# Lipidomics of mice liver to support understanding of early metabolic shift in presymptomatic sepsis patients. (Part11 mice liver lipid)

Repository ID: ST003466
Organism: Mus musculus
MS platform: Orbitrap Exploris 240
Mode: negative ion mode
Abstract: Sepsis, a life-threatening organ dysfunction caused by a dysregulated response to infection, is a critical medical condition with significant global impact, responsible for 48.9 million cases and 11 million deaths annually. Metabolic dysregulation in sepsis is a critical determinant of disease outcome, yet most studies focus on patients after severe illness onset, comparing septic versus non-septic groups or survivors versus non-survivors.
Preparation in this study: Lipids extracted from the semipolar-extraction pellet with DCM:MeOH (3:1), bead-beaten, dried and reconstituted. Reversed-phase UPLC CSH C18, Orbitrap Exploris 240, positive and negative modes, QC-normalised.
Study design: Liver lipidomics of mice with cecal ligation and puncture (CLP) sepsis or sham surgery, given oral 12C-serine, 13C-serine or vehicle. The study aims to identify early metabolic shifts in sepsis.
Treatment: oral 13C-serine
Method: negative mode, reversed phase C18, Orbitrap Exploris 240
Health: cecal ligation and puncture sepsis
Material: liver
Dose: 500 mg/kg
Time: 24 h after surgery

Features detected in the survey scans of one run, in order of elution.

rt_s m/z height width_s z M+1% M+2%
224 224.028 1.4e5 3 - - -
224 806.041 1.4e5 5 - - -
224 841.068 1.3e5 5 - - -
224 841.171 1.2e5 5 - - -
224 227.495 1.2e5 5 - - -
224 816.070 1.1e5 4 - - -
224 554.869 1.1e5 7 - - -
224 853.052 1.1e5 6 - - -
224 882.549 9.6e4 5 - - -
224 955.103 9.3e4 3 - - -
224 592.836 8.3e4 5 - - -
225 832.044 3.3e5 5 - - -
225 812.116 2.9e5 6 1 79 72
225 857.056 2.5e5 4 1 49 56
225 647.127 1.2e5 4 - - -
225 827.061 1.2e5 5 - - -
225 851.063 8.7e4 3 - - -
225 852.052 7.6e4 5 - - -
225 443.247 1.1e5 5 - - -
225 645.130 1.0e5 3 - - -
225 521.101 8.3e4 3 - - -
226 746.044 1.3e5 4 - - -
226 736.017 1.1e5 3 - - -
226 305.917 6.2e4 3 - - -
227 578.141 1.0e5 5 - - -
227 568.112 8.7e4 4 - - -
229 794.497 6.0e4 4 1 64 -
232 755.115 1.2e5 4 1 66 52
232 502.137 8.0e4 15 1 29 -
233 207.837 2.1e5 13 - - -
233 209.834 7.1e4 11 - - -
233 220.814 6.2e4 11 - - -
235 841.502 2.4e5 5 1 56 18
235 504.135 6.1e4 13 - - -
236 254.957 8.9e4 58 - - -
236 494.106 6.2e4 15 - - -
237 602.446 1.1e5 5 1 36 -
237 560.435 7.4e4 5 1 34 -
239 867.517 1.1e5 4 1 65 -
239 221.889 7.1e4 21 - - -
240 383.189 2.8e5 5 - - -
240 412.192 2.7e5 5 1 31 -
240 402.163 2.1e5 5 1 24 27
240 384.196 1.3e5 5 1 18 -
240 448.099 1.2e5 5 1 29 -
240 454.134 1.0e5 5 - - -
240 219.892 8.5e4 7 - - -
240 504.116 8.1e4 5 - - -
240 428.187 7.1e4 5 1 42 -
240 537.268 7.1e4 5 - - -
241 495.221 2.5e5 5 1 27 -
241 445.239 1.4e5 5 1 25 -
241 721.127 9.8e4 3 1 63 70
241 425.170 9.0e4 5 1 36 -
241 283.264 5.7e4 5 - - -
241 803.103 5.6e4 4 1 72 73
242 755.114 9.2e4 5 1 61 69
242 885.489 7.9e4 5 1 56 -
245 604.461 3.2e5 5 1 34 11
245 510.197 8.3e4 4 - - -
245 546.174 7.9e4 4 1 27 97
246 800.142 2.4e5 5 1 76 36
246 818.066 6.8e4 5 1 71 78
246 808.036 6.0e4 5 1 60 88
247 764.550 2.5e5 5 1 63 16
249 748.052 1.2e5 4 1 75 102
249 758.081 7.4e4 4 1 58 57
250 200.859 7.2e4 5 - - -
253 242.898 7.6e4 55 - - -
254 604.461 8.6e4 5 - - -
254 801.140 6.8e4 5 1 48 -
255 793.502 1.2e5 5 - - -
256 228.846 7.6e4 19 - - -
257 200.859 1.6e5 3 - - -
259 867.517 1.4e5 5 1 62 24
259 616.462 5.6e4 7 1 54 -
260 574.451 2.4e5 5 1 34 -
260 671.099 1.1e5 7 1 59 52
260 306.937 6.8e4 57 - - -
261 914.009 8.7e4 7 1 71 -
262 221.842 2.6e5 58 - - -
262 916.007 1.1e5 6 1 62 48
262 255.822 1.1e5 57 - - -
262 239.949 8.0e4 5 - - -
262 218.817 7.2e4 11 - - -
262 200.859 7.2e4 3 - - -
263 905.113 2.1e5 7 1 74 59
263 261.892 9.3e4 41 - - -
263 831.113 8.2e4 7 1 83 66
264 769.502 1.5e5 5 1 37 -
264 756.962 1.1e5 5 - - -
264 799.142 9.0e4 8 1 77 -
264 225.799 6.5e4 13 - - -
265 504.135 6.3e4 41 - - -
265 769.148 6.3e4 4 - - -
266 727.101 3.2e5 5 1 56 44
266 774.021 2.2e5 5 1 69 82
266 755.961 1.8e5 5 - - -
266 753.964 1.5e5 5 - - -
266 805.079 8.4e4 3 - - -
266 786.998 7.3e4 4 - - -
267 695.130 8.5e4 5 1 55 34
269 618.477 2.4e5 5 1 37 7
269 346.177 1.4e5 5 1 22 -
269 574.451 1.4e5 5 1 34 -
277 313.054 5.9e4 41 - - -
278 618.477 1.2e5 5 1 47 -
278 574.451 6.8e4 5 1 44 -
279 207.837 3.3e5 37 - - -
279 215.868 2.6e5 4 - - -
279 235.926 2.2e5 3 - - -
279 217.866 1.8e5 3 - - -
279 229.920 1.4e5 6 - - -
279 225.897 1.3e5 3 - - -
279 239.949 1.2e5 5 - - -
279 231.918 1.1e5 4 - - -
279 209.834 1.0e5 37 - - -
279 229.874 9.9e4 9 - - -
279 303.939 7.7e4 17 - - -
279 881.518 7.3e4 5 1 55 -
279 869.533 6.6e4 5 1 62 -
279 352.853 6.2e4 2 - - -
279 305.936 5.8e4 5 - - -
279 257.819 1.2e5 41 - - -
281 263.889 6.2e4 41 - - -
283 378.918 2.7e5 152 - - -
283 201.071 1.7e5 6 - - -
283 915.090 1.4e5 5 1 75 -
283 899.081 9.2e4 5 - - -
283 278.908 9.0e4 6 - - -
283 872.544 7.7e4 11 - - -
284 906.061 3.4e5 6 - - -
284 917.166 3.0e5 5 1 59 59
284 845.164 2.3e5 6 1 81 104
284 203.074 2.1e5 5 - - -
284 576.863 1.4e5 111 - - -
284 929.072 1.3e5 6 1 83 -
284 683.437 1.1e5 6 1 65 -
284 706.821 9.8e4 16 - - -
284 915.189 9.2e4 5 - - -
284 296.882 8.4e4 12 - - -
284 592.836 8.1e4 6 - - -
284 306.919 7.7e4 6 - - -
284 300.902 7.6e4 113 - - -
284 327.921 6.0e4 6 - - -
285 829.193 3.0e5 3 1 57 33
285 872.184 2.2e5 4 - - -
285 225.025 1.9e5 4 - - -
285 942.066 1.8e5 6 1 91 104
285 871.184 1.5e5 5 - - -
285 928.071 1.3e5 5 - - -
285 880.059 1.3e5 5 - - -
285 368.889 1.2e5 9 - - -
285 424.911 9.9e4 13 - - -
285 305.927 9.3e4 6 - - -
285 362.874 8.7e4 5 - - -
285 865.129 8.5e4 5 - - -
285 259.934 8.5e4 58 - - -
285 644.850 8.4e4 75 - - -
285 418.894 7.8e4 11 - - -
285 514.893 7.3e4 10 - - -
285 774.808 6.3e4 8 - - -
285 277.184 5.7e4 7 - - -
285 310.931 2.8e5 189 - - -
285 918.031 2.7e5 6 1 71 -
285 508.876 2.6e5 24 - - -
285 224.028 2.3e5 5 - - -
285 923.027 2.0e5 6 1 58 -
285 931.074 1.5e5 6 1 80 74
285 890.174 1.2e5 6 1 71 -
285 232.915 1.1e5 116 - - -
285 889.174 1.0e5 6 - - -
285 917.082 9.3e4 6 - - -
285 524.849 9.0e4 7 - - -
285 227.495 8.4e4 5 - - -
285 297.047 8.2e4 6 - - -
285 566.835 8.1e4 11 - - -
285 498.848 8.0e4 85 - - -
285 847.085 6.6e4 3 - - -
286 916.172 1.3e5 6 - - -
286 446.845 9.1e4 6 - - -
287 618.477 1.0e5 5 - - -
287 365.884 8.3e4 3 - - -
288 857.517 7.2e4 5 - - -
292 407.295 8.8e4 4 1 29 -
294 924.037 8.1e4 3 1 89 79
294 743.486 6.9e4 5 1 44 -
294 916.007 2.1e5 5 1 75 51
294 914.009 1.5e5 5 1 91 -
294 239.949 9.1e4 4 - - -
294 877.114 8.6e4 5 1 71 86
294 200.859 7.9e4 6 - - -
294 781.114 6.3e4 6 1 55 -
294 903.981 6.2e4 3 1 52 85
294 352.854 5.8e4 6 - - -
295 779.116 7.0e4 5 - - -
295 780.116 6.3e4 4 - - -
300 798.529 8.1e4 7 1 62 -
300 681.422 7.0e4 5 1 44 -
301 922.560 1.3e5 5 1 72 21
301 784.492 9.3e4 5 1 54 -
303 848.544 2.3e5 8 1 59 19
305 446.376 9.0e4 5 1 30 -
306 588.467 2.6e5 6 1 40 7
306 430.859 8.2e4 114 - - -
307 821.534 5.6e4 5 - - -
308 795.518 1.1e5 6 1 47 22
308 728.107 6.0e4 5 1 38 58
308 704.026 3.2e5 5 1 48 81
308 714.054 2.8e5 5 1 43 62
308 667.135 1.6e5 5 1 58 60
308 708.021 1.2e5 5 1 30 -
308 695.995 6.8e4 5 - - -
308 724.083 5.7e4 4 1 72 -
309 822.529 1.7e5 7 1 50 -
309 409.311 1.5e5 5 1 28 -
310 798.528 7.7e4 7 1 45 -
310 949.505 6.6e4 5 1 35 -
310 837.489 6.3e4 5 1 47 -
314 892.529 9.4e4 6 1 46 -
316 681.421 1.5e5 5 1 48 -
316 203.082 7.1e4 11 - - -
316 870.001 2.1e5 5 1 65 49
316 868.004 1.7e5 5 - - -
316 203.087 1.6e5 11 - - -
316 869.003 1.6e5 5 - - -
316 632.493 1.4e5 7 1 45 -
316 831.112 9.0e4 6 - - -
316 671.392 8.8e4 4 - - -
316 588.465 8.2e4 5 - - -
316 220.814 7.5e4 26 - - -
316 833.033 7.2e4 5 1 47 -
316 698.411 6.2e4 4 - - -
317 833.109 7.2e4 5 - - -
317 201.071 6.5e4 11 - - -
318 802.120 1.3e5 6 - - -
318 803.122 1.2e5 5 1 73 31
318 789.144 9.2e4 4 1 63 60
318 879.033 3.5e5 5 - - -
318 888.060 1.5e5 5 1 56 60
318 242.898 8.3e4 33 - - -
318 225.798 7.5e4 4 - - -
318 883.027 6.6e4 3 - - -
318 221.889 6.4e4 13 - - -
319 207.837 3.1e5 44 - - -
319 200.859 1.5e5 5 - - -
319 209.834 1.0e5 17 - - -
319 203.074 8.8e4 7 - - -
319 212.911 8.7e4 7 - - -
319 239.949 8.7e4 4 - - -
319 218.817 8.3e4 31 - - -
319 303.939 8.2e4 51 - - -
319 299.866 6.8e4 26 - - -
319 219.892 6.6e4 14 - - -
320 771.517 2.3e5 6 1 51 13
320 890.449 9.6e4 6 1 65 36
320 958.436 6.9e4 7 1 71 32
320 896.466 5.9e4 5 1 65 -
320 828.479 1.4e5 7 1 68 35
320 834.507 1.0e5 6 1 77 -
320 916.530 6.6e4 12 1 64 -
322 966.547 7.1e4 7 1 65 -
324 1007.148 5.8e4 6 1 77 -
324 822.071 1.9e5 5 1 54 96
324 893.155 1.3e5 5 1 80 75
324 826.067 9.5e4 5 1 39 -
324 760.492 8.7e4 7 1 41 -
324 832.099 8.6e4 5 1 69 90
324 228.846 6.9e4 53 - - -
324 814.040 6.2e4 5 1 60 73
324 1009.128 6.2e4 5 1 96 75
326 832.513 8.6e4 9 - - -
330 977.464 6.9e4 5 - - -
330 987.476 2.3e5 6 1 55 19
330 1055.462 1.3e5 6 1 79 -
330 973.486 7.9e4 5 1 65 -
330 1123.448 6.5e4 7 - - -
331 857.132 1.6e5 5 - - -
331 858.132 1.5e5 4 - - -
331 993.492 1.4e5 5 1 53 -
331 779.116 1.2e5 6 1 65 106
331 798.528 9.8e4 7 1 46 -
331 915.477 8.5e4 5 1 39 40
331 878.032 1.7e5 6 1 67 85
331 806.134 9.2e4 5 1 82 62
331 888.062 5.7e4 4 - - -
332 870.002 6.7e4 6 1 71 72
332 868.004 6.0e4 5 1 66 -
333 790.502 5.8e4 9 - - -
335 230.843 5.7e4 5 - - -
337 736.492 1.2e5 6 1 49 -
338 865.534 1.3e5 7 1 63 -
338 1009.130 1.1e5 7 1 78 81
338 1140.494 8.7e4 7 1 69 -
339 261.892 1.3e5 50 - - -
339 932.519 9.8e4 6 1 66 60
339 465.247 9.5e4 10 - - -
339 1007.148 8.7e4 5 1 101 -
339 1202.462 7.5e4 5 1 51 -
339 1062.479 7.0e4 8 1 70 -
339 1026.508 6.4e4 6 1 47 -
339 460.105 5.8e4 5 - - -
339 1078.523 5.6e4 8 - - -
339 893.155 2.3e5 6 1 81 72
339 1072.506 1.8e5 7 1 66 29
339 255.822 1.6e5 75 - - -
339 502.138 1.3e5 19 1 29 68
339 492.109 1.2e5 24 1 22 69
339 891.550 9.0e4 7 - - -
339 512.166 7.8e4 6 - - -
339 259.816 7.7e4 24 - - -
339 1134.476 6.6e4 6 1 84 -
339 927.524 6.2e4 8 - - -
340 1004.518 2.9e5 8 1 63 27
340 1010.535 1.9e5 7 1 50 32
340 864.531 1.6e5 7 - - -
340 959.530 7.1e4 7 - - -
341 951.522 1.6e5 7 1 58 28
341 1013.490 1.1e5 6 1 42 -
341 866.450 6.7e4 5 1 72 -
341 1081.475 6.4e4 7 1 83 -
341 1019.505 6.4e4 7 1 73 -
341 832.513 5.9e4 7 - - -
341 495.244 5.8e4 11 - - -
341 958.522 5.7e4 8 - - -
342 810.508 2.0e5 7 1 66 24
342 901.506 1.1e5 5 1 42 -
342 963.475 7.9e4 3 1 47 -
342 828.479 7.9e4 5 1 57 -
342 804.479 7.0e4 9 1 62 -
343 824.544 3.5e5 7 1 59 17
343 857.131 5.7e4 4 1 82 -
343 221.842 3.2e5 79 - - -
344 829.115 1.4e5 6 1 76 57
345 774.529 2.9e5 6 1 51 15
347 916.531 6.0e4 8 1 50 -
349 894.156 2.1e5 6 1 84 46
349 1009.123 1.9e5 6 1 86 85
349 1007.148 7.1e4 7 1 102 -
349 893.155 2.2e5 6 - - -
349 733.549 1.4e5 7 1 48 13
349 808.512 1.2e5 10 1 48 -
349 803.105 8.3e4 7 1 72 64
349 1028.049 6.9e4 6 1 70 88
351 769.148 1.6e5 5 1 72 47
351 927.522 5.8e4 6 1 49 -
353 883.534 3.2e5 8 1 57 -
353 205.840 2.8e5 34 - - -
353 217.866 1.5e5 36 - - -
353 225.897 1.2e5 3 - - -
353 231.918 7.4e4 53 - - -
357 779.115 2.1e5 7 1 66 97
357 806.135 1.1e5 6 1 62 68
357 831.113 6.4e4 5 1 58 59
358 870.001 1.3e5 6 1 75 56
358 868.004 1.0e5 6 1 79 -
358 783.112 7.6e4 7 - - -
359 878.033 1.4e5 7 1 77 83
359 223.839 6.3e4 71 - - -
360 257.819 1.5e5 79 - - -
360 263.889 8.5e4 52 - - -
362 565.281 1.5e5 7 - - -
362 274.960 8.5e4 9 - - -
362 342.051 7.9e4 9 - - -
362 212.947 6.5e4 9 - - -
362 1052.441 6.0e4 5 - - -
362 253.960 5.7e4 3 - - -
363 854.495 2.5e5 7 1 66 28
363 607.328 2.3e5 7 1 36 -
363 916.465 1.8e5 9 1 59 -
363 254.957 1.6e5 18 - - -
363 1048.505 1.4e5 8 1 84 -
363 1022.489 1.1e5 8 - - -
363 827.554 1.1e5 7 - - -
363 512.166 8.3e4 9 - - -
363 211.949 7.9e4 8 - - -
363 935.530 6.8e4 4 - - -
363 366.911 6.0e4 9 - - -
363 892.531 2.6e5 8 1 74 35
363 271.007 1.5e5 9 - - -
363 908.517 1.0e5 11 1 62 38
363 984.453 1.0e5 5 1 87 -
363 817.151 9.1e4 4 - - -
363 900.575 7.7e4 6 - - -
363 976.500 7.0e4 5 - - -
363 856.039 6.2e4 4 - - -
363 222.985 5.7e4 10 - - -
364 777.508 2.6e5 8 1 48 21
364 840.531 1.8e5 7 1 65 56
364 612.133 1.6e5 5 - - -
364 828.561 1.5e5 7 1 42 -
364 719.149 1.5e5 6 1 50 76
364 306.937 1.2e5 16 - - -
364 998.490 1.1e5 7 1 80 -
364 930.501 1.0e5 8 1 56 -
364 902.523 9.9e4 7 1 63 -
364 1116.492 9.6e4 5 - - -
364 208.977 7.4e4 14 - - -
364 246.965 7.2e4 9 - - -
364 594.123 6.8e4 3 - - -
